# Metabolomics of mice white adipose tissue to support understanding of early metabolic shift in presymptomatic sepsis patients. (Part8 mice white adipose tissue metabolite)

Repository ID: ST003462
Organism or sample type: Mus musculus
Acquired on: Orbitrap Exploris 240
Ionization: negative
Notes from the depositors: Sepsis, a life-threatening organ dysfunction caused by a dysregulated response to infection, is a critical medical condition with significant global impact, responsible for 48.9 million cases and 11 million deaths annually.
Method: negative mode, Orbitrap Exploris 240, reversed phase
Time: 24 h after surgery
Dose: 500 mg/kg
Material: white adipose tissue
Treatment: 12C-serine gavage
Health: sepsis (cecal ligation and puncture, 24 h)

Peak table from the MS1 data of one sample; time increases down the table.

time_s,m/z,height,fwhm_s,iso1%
782,478.144,2.8e4,5,-
783,102.934,6.4e4,5,-
783,450.842,3.0e4,9,-
783,483.792,2.9e4,18,-
784,260.902,3.0e4,5,-
784,190.923,3.0e4,4,-
784,189.940,3.1e4,9,-
784,541.824,3.1e4,8,-
784,228.897,2.9e4,9,-
784,204.897,2.8e4,7,-
784,344.864,2.8e4,11,-
785,141.936,3.3e4,23,-
785,319.890,3.2e4,18,-
785,165.894,3.1e4,5,-
785,227.887,2.8e4,8,-
786,174.926,5.7e4,97,-
786,147.947,5.1e4,69,-
786,285.853,3.5e4,4,-
786,594.838,3.4e4,5,-
786,171.947,3.3e4,11,-
786,342.825,3.1e4,3,-
786,328.891,2.9e4,6,-
786,271.874,2.8e4,5,-
786,444.879,2.8e4,8,-
786,561.866,2.7e4,8,-
786,83.931,5.3e4,24,-
786,372.901,4.4e4,41,-
786,157.863,3.1e4,7,-
786,530.792,2.9e4,7,-
786,86.947,2.8e4,7,-
787,223.901,1.3e5,19,-
787,104.929,4.0e4,33,-
787,266.896,3.5e4,29,-
787,238.858,3.3e4,9,-
787,244.884,3.0e4,5,-
787,477.778,3.0e4,6,-
788,102.934,7.9e4,13,-
788,192.890,3.8e4,16,-
788,327.906,3.8e4,31,-
788,284.878,3.4e4,5,-
788,173.876,3.2e4,16,-
788,414.851,3.1e4,9,-
788,87.925,4.5e4,187,-
788,175.961,4.5e4,4,-
788,209.919,4.1e4,8,-
788,178.904,3.3e4,11,-
788,606.735,3.3e4,5,-
789,128.871,2.8e4,7,-
790,224.909,3.9e4,12,-
790,535.807,3.3e4,15,-
790,324.908,3.2e4,8,-
790,744.784,3.2e4,11,-
790,114.949,3.0e4,7,-
790,446.833,2.8e4,5,-
790,318.798,4.2e4,83,-
790,437.814,3.8e4,30,-
790,594.838,3.5e4,4,-
790,522.776,3.4e4,28,-
790,256.921,3.3e4,9,-
790,541.824,3.1e4,6,-
790,215.862,3.1e4,17,-
791,611.718,3.2e4,11,-
791,146.884,3.2e4,5,-
792,452.923,4.6e4,14,-
792,333.864,3.3e4,6,-
792,641.777,2.8e4,6,-
792,206.855,4.3e4,80,-
792,407.879,3.9e4,26,-
792,496.790,3.9e4,55,-
792,363.882,3.0e4,3,-
792,306.908,2.8e4,10,-
793,155.897,4.8e4,8,-
793,178.949,3.5e4,7,-
793,318.872,2.7e4,12,-
794,123.911,4.0e4,33,-
794,657.717,3.8e4,4,-
794,403.849,3.3e4,15,-
794,756.741,3.0e4,7,-
794,418.846,2.7e4,9,-
794,231.871,4.2e4,9,-
794,463.890,3.6e4,30,-
794,384.874,3.5e4,20,-
794,617.768,3.2e4,11,-
794,152.978,2.7e4,5,-
795,557.871,3.7e4,29,-
795,168.836,3.5e4,6,-
795,314.849,3.4e4,8,-
795,414.851,3.2e4,18,-
795,369.878,2.9e4,4,-
796,426.103,3.1e4,9,-
796,171.947,3.0e4,7,-
796,204.974,2.9e4,20,-
796,321.872,2.8e4,9,-
796,201.867,2.7e4,5,-
796,616.768,4.4e4,7,-
796,172.894,4.3e4,66,-
796,348.839,3.7e4,5,-
796,191.946,3.0e4,11,-
796,437.814,3.0e4,23,-
796,404.954,2.9e4,9,-
